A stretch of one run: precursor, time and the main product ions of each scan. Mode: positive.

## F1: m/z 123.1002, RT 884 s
strong (>30%): 123.1002
weak (<5%): 81.0706 82.0532 83.0610 120.8451

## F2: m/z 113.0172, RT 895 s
strong (>30%): 58.0661 83.0612

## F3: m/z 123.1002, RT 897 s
strong (>30%): 123.1003
weak (<5%): 80.0582 82.0533 82.0660 83.0612

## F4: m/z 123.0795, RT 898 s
strong (>30%): 82.0533 83.0610
medium (5-30%): 79.0549 83.0654

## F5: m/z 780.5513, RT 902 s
strong (>30%): 57.0708 67.0551 81.0707 86.0972 146.9820 780.5507
medium (5-30%): 55.0551 69.0707 71.0738 71.0864 83.0861 95.0862 109.1015 184.0740

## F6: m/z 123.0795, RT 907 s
strong (>30%): 82.0533 83.0611
medium (5-30%): 79.0550 80.0580

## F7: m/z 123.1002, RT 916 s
strong (>30%): 123.1003
weak (<5%): 82.0533 82.0658 82.0734 83.0610

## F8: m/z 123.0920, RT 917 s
strong (>30%): 123.0921
medium (5-30%): 82.0533 83.0610
weak (<5%): 80.0586 82.0658

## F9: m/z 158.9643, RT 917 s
strong (>30%): 90.9773
medium (5-30%): 72.0453
weak (<5%): 57.0709 58.0659 61.9886 72.0815 130.8889 131.0813

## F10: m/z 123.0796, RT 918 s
strong (>30%): 82.0533
medium (5-30%): 69.0201 83.0611

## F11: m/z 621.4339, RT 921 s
strong (>30%): 249.1096 621.4343
medium (5-30%): 67.9415 97.8529 216.8107 287.2006 519.6224 545.6290 584.6069

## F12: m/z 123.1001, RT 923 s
strong (>30%): 123.1001
weak (<5%): 80.0581 82.0532 82.0658 83.0610

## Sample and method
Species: Mus musculus domesticus
Acquired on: Q Exactive
Material: serum
Study: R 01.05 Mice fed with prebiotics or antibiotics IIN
